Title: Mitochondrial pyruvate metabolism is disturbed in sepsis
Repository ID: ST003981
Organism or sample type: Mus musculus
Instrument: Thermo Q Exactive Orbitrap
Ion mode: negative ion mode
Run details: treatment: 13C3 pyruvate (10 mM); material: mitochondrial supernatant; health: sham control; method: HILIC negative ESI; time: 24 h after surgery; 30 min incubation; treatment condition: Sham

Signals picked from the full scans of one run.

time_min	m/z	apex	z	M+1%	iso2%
34.96	365.030	1.9e6	1	12	-
34.98	285.025	7.3e5	1	9	-
34.98	174.002	4.6e5	-	-	-
34.98	236.991	3.6e5	-	-	-
35.01	283.027	5.2e6	1	6	-
35.01	202.028	1.3e6	-	-	-
35.01	173.104	4.5e5	-	-	-
35.03	398.980	6.2e5	-	-	-
35.03	284.028	5.1e5	-	-	-
35.03	351.014	3.2e5	-	-	-
35.04	269.012	7.2e5	1	12	-
35.04	463.011	3.6e5	-	-	-
35.05	156.991	2.2e6	1	5	-
35.05	141.020	5.1e5	-	-	-
35.05	343.035	4.0e5	-	-	-
35.08	187.010	1.6e6	-	-	-
35.08	381.007	1.1e6	1	12	-
35.09	130.944	7.5e6	-	-	-
35.10	359.012	6.9e5	-	-	-
35.11	189.008	7.3e5	-	-	-
35.11	399.978	7.0e5	-	-	-
35.12	481.982	4.1e5	-	-	-
35.12	299.004	4.8e6	1	9	-
35.12	189.979	1.2e6	-	-	-
35.12	284.989	5.3e5	-	-	-
35.12	377.983	3.4e5	-	-	-
35.15	376.986	4.5e5	-	-	-
35.16	335.973	3.8e5	-	-	-
35.22	158.939	4.4e6	-	-	-
35.23	202.987	2.1e6	-	-	-
35.24	263.993	4.6e6	1	8	-
35.24	221.983	3.3e6	-	-	-
35.24	235.998	1.5e6	-	-	-
35.24	220.995	7.2e5	-	-	-
35.24	233.975	3.2e5	-	-	-
35.27	236.970	8.8e6	-	-	-
35.27	314.977	1.0e6	-	-	-
35.27	374.990	8.1e5	-	-	-
35.27	303.985	3.6e5	-	-	-
35.27	474.967	3.2e5	-	-	-
35.27	103.920	3.1e5	-	-	-
35.29	249.977	3.0e6	-	-	-
35.29	291.987	9.2e5	-	-	-
35.29	475.965	3.5e5	-	-	-
35.30	231.978	9.2e5	-	-	-
35.30	390.963	5.1e5	-	-	-
35.30	268.941	4.0e5	-	-	-
35.30	204.955	3.2e5	-	-	-
35.32	392.963	8.3e5	-	-	-
35.35	207.967	1.8e6	-	-	-
35.35	393.961	1.2e6	-	-	-
35.35	230.979	7.7e5	-	-	-
35.37	235.962	3.9e5	-	-	-
35.38	233.978	8.0e5	-	-	-
35.38	218.959	5.8e5	-	-	-
35.39	394.959	3.3e5	-	-	-
35.41	201.957	5.1e5	-	-	-
35.44	158.939	5.2e6	-	-	-
35.44	116.928	4.7e6	-	-	-
35.64	116.928	5.5e6	-	-	-
35.78	116.928	5.7e6	-	-	-
35.78	113.024	1.8e6	-	-	-
35.78	119.035	1.6e6	1	5	-
35.87	113.024	1.6e6	-	-	-
35.92	130.944	6.4e6	-	-	-
35.93	116.928	6.0e6	-	-	-
35.93	155.002	1.9e6	-	-	-
35.93	113.024	1.7e6	-	-	-
36.02	116.928	7.1e6	-	-	-
36.09	130.944	6.3e6	-	-	-
36.10	116.928	6.7e6	-	-	-
36.13	119.035	1.4e6	1	4	-
36.17	116.928	6.4e6	-	-	-
36.25	130.944	6.1e6	-	-	-
36.28	116.928	8.0e6	-	-	-
36.28	158.939	3.7e6	-	-	-
36.45	116.928	8.4e6	-	-	-
36.46	158.939	3.8e6	-	-	-
36.47	116.928	6.4e6	-	-	-
36.61	116.928	8.8e6	-	-	-
36.61	119.035	1.3e6	-	-	-
36.70	130.944	6.0e6	-	-	-
36.73	116.928	9.6e6	-	-	-
36.76	116.928	9.2e6	-	-	-
36.94	116.929	7.4e6	-	-	-
